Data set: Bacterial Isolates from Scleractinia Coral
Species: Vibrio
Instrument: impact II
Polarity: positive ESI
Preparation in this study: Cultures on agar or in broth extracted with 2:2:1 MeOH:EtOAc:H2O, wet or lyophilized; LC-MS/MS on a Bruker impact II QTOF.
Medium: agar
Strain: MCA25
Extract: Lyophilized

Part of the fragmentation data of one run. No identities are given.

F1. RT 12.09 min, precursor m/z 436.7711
299.2588 [100]
422.2669 [19]
86.0603 [11]
268.2638 [11]
131.0818 [11]
114.0548 [5]
216.0641 [4]
191.1037 [3]

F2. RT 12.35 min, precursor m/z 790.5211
325.2746 [100]
466.2932 [97]
467.2965 [23]
326.2778 [21]
294.2793 [7]
448.2831 [4]
216.0632 [4]
155.0105 [4]

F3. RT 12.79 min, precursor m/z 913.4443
913.4424 [100]
636.3176 [21]
503.1310 [15]
485.1203 [14]
608.3225 [13]
911.4474 [7]
723.3489 [5]
695.3551 [3]
112.0757 [2]
339.2895 [2]
421.2495 [2]
426.0827 [1]
311.0523 [1]
278.0583 [1]
455.1106 [1]
480.3082 [1]

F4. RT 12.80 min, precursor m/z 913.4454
913.4421 [100]
636.3176 [23]
503.1301 [17]
485.1204 [14]
608.3239 [12]
911.4448 [8]
723.3495 [5]
695.3553 [4]
421.2504 [3]
112.0755 [2]
311.0527 [2]
426.0836 [2]
371.0782 [2]
455.1095 [1]
294.0525 [1]
473.1243 [1]
252.0435 [1]
439.2621 [1]

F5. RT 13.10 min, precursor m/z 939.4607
939.4606 [100]
662.3342 [19]
503.1316 [15]
485.1208 [13]
634.3396 [10]
468.3087 [7]
937.4632 [7]
327.2907 [6]
749.3658 [4]
721.3715 [3]
371.0768 [2]
921.4501 [2]
112.0753 [2]
447.2667 [2]
426.0842 [1]
455.1107 [1]
278.0583 [1]
224.0152 [1]
335.0807 [1]

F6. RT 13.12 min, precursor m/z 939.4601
939.4574 [100]
662.3322 [19]
503.1299 [16]
468.3085 [14]
327.2894 [13]
485.1195 [13]
634.3370 [10]
937.4598 [6]
749.3638 [4]
721.3680 [3]
463.2601 [2]
112.0754 [2]
921.4465 [2]
447.2664 [2]
354.2091 [2]
216.0626 [1]
403.2387 [1]
294.0539 [1]

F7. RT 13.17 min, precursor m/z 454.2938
116.0705 [100]
70.0651 [38]
313.2740 [30]
88.0765 [8]

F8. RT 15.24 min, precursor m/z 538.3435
186.1280 [100]
130.0653 [98]
272.1643 [63]

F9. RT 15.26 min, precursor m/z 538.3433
130.0653 [100]
186.1281 [94]
272.1649 [64]
340.3226 [3]

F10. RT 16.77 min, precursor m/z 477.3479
130.0651 [100]
186.1280 [97]
272.1654 [13]
477.3477 [5]

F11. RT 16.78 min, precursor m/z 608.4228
186.1279 [100]
130.0652 [76]
272.1651 [27]
608.4199 [5]

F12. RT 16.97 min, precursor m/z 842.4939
311.2584 [100]
842.4915 [49]
155.0104 [15]
237.2214 [5]
434.2665 [5]
683.4611 [4]

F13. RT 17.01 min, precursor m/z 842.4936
311.2582 [100]
842.4913 [52]
155.0103 [14]
237.2216 [8]
434.2666 [6]
121.1008 [4]
95.0855 [3]

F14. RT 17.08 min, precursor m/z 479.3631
186.1280 [100]
130.0652 [89]
187.1314 [12]
479.3633 [10]
294.2435 [9]
131.0685 [7]

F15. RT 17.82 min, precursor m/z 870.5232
339.2893 [100]
870.5236 [79]
311.2581 [40]
155.0106 [26]
325.2738 [14]
237.2212 [9]
142.0276 [5]
81.0694 [5]
95.0854 [4]
121.1012 [4]

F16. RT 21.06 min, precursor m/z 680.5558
115.0864 [100]
680.5558 [45]
70.0646 [18]
305.2579 [5]
141.0658 [5]

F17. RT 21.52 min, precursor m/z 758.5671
115.0865 [100]
758.5713 [51]
195.0032 [14]
756.5876 [12]
223.0740 [8]
351.3008 [5]

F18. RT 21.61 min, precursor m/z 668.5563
115.0863 [100]
668.5557 [42]
70.0646 [16]
666.5826 [14]
141.0659 [4]

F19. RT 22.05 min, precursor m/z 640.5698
115.0866 [100]
70.0648 [29]
84.0819 [4]

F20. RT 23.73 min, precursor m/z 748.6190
115.0866 [100]
748.6172 [56]
70.0650 [13]
363.3009 [5]
95.0856 [5]

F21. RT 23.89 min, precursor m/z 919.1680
919.1671 [100]
459.1910 [24]
289.0861 [20]
86.0970 [13]
332.1962 [5]

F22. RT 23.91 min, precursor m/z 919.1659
919.1659 [100]
459.1904 [30]
289.0850 [21]
86.0964 [12]

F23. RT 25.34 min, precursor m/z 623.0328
540.0070 [100]
477.9901 [59]
393.9716 [45]
558.0177 [41]
475.9945 [40]
455.9885 [35]
413.9773 [27]
415.9737 [25]
331.9538 [23]
351.9605 [19]
289.9438 [14]
353.9561 [10]
290.9283 [9]
269.9377 [9]
125.9921 [8]
373.9641 [8]
395.9665 [8]
333.9495 [7]
287.9490 [6]
311.9476 [6]
309.9526 [6]
274.9323 [5]
349.9655 [5]
267.9418 [5]
186.9634 [5]
245.9380 [4]
229.9226 [4]
247.9333 [3]
248.9811 [3]
496.0015 [3]
